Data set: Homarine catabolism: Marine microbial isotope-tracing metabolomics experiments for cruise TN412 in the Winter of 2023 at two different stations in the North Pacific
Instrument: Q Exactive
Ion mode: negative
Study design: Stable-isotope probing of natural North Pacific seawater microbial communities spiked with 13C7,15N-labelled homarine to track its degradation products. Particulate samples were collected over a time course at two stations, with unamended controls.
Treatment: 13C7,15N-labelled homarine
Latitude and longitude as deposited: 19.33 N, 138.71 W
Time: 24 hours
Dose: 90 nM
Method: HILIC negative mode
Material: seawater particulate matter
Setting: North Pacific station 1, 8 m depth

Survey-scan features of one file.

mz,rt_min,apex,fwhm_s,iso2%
114.935,18.93,3.2e4,9,-
226.984,18.93,2.7e4,8,-
112.998,18.93,2.2e4,10,-
132.056,18.95,1.7e5,16,-
61.036,18.96,7.9e4,27,-
146.024,18.96,4.1e4,107,-
87.019,18.96,3.4e4,23,-
314.887,18.96,3.4e4,9,-
224.930,18.96,3.1e4,10,-
212.876,18.99,2.9e4,12,-
151.039,18.99,2.9e4,14,-
228.070,18.99,2.9e4,10,-
116.959,18.99,2.4e4,9,-
212.017,19.03,3.7e4,47,-
180.958,19.03,2.7e4,7,-
72.008,19.06,3.1e4,10,-
388.821,19.06,2.7e4,5,-
96.008,19.06,2.6e4,9,-
61.027,19.07,7.2e4,46,-
99.019,19.07,3.7e4,5,-
137.035,19.07,2.7e4,7,-
157.086,19.07,2.6e4,7,-
78.918,19.10,3.3e4,27,-
136.948,19.12,2.9e4,51,-
118.926,19.14,6.2e4,20,-
300.854,19.14,3.6e4,16,-
478.791,19.15,1.8e5,9,-
261.862,19.15,1.3e5,12,-
500.774,19.15,1.3e5,9,-
316.832,19.15,7.9e4,16,-
276.839,19.15,7.2e4,13,-
139.937,19.15,5.7e4,28,-
216.853,19.15,5.1e4,18,-
522.755,19.15,5.0e4,9,-
398.831,19.15,4.1e4,11,-
318.843,19.15,3.3e4,6,-
78.958,19.17,2.0e5,13,-
194.906,19.17,1.4e5,15,-
268.857,19.17,7.8e4,10,-
502.750,19.17,7.7e4,7,-
546.713,19.17,7.0e4,9,-
279.847,19.17,5.6e4,9,-
382.800,19.17,5.3e4,15,-
143.915,19.17,3.6e4,18,-
422.795,19.17,3.4e4,7,-
538.722,19.17,3.1e4,6,-
249.877,19.17,2.8e4,11,-
195.905,19.17,2.5e4,8,-
320.853,19.18,1.4e5,16,-
257.866,19.18,8.0e4,9,-
524.731,19.18,7.8e4,12,-
400.786,19.18,3.8e4,8,-
298.846,19.18,3.8e4,10,-
226.985,19.18,2.8e4,8,-
358.839,19.20,2.3e5,13,-
250.871,19.20,1.5e5,9,-
294.850,19.20,6.0e4,16,-
403.793,19.20,5.6e4,8,-
138.931,19.20,3.5e4,13,-
360.817,19.20,3.5e4,7,-
283.630,19.20,3.5e4,17,-
354.829,19.20,2.7e4,9,-
162.956,19.20,2.7e4,7,-
196.885,19.20,2.4e4,7,-
91.029,19.21,1.5e5,18,-
240.896,19.21,9.6e4,10,-
146.920,19.21,8.8e4,15,-
61.027,19.21,7.6e4,10,-
322.849,19.21,7.2e4,15,-
131.035,19.21,6.4e4,15,-
411.777,19.21,4.8e4,7,-
118.040,19.21,4.7e4,35,-
157.051,19.21,4.5e4,13,-
337.907,19.21,3.5e4,15,-
298.830,19.23,3.9e4,12,-
90.009,19.23,3.8e4,17,-
380.822,19.25,3.6e4,16,-
360.846,19.26,7.2e4,17,-
97.040,19.26,3.7e4,11,-
124.051,19.26,3.7e4,16,-
143.071,19.26,3.3e4,17,-
212.876,19.26,2.4e4,7,-
61.002,19.29,1.4e5,8,-
152.917,19.29,4.1e4,49,-
138.940,19.31,2.5e4,9,-
140.965,19.32,3.5e4,10,-
151.039,19.32,2.8e4,7,-
61.016,19.34,5.9e4,6,-
103.998,19.34,4.0e4,65,-
96.008,19.34,2.8e4,19,-
61.027,19.36,5.7e4,5,-
107.035,19.37,2.0e5,18,-
111.055,19.37,4.1e4,10,-
99.019,19.37,4.0e4,10,-
162.067,19.37,3.0e4,8,-
137.035,19.37,2.9e4,7,-
108.019,19.37,2.7e4,7,-
68.013,19.39,1.2e5,8,-
82.029,19.39,8.4e4,10,-
92.024,19.39,8.2e4,18,-
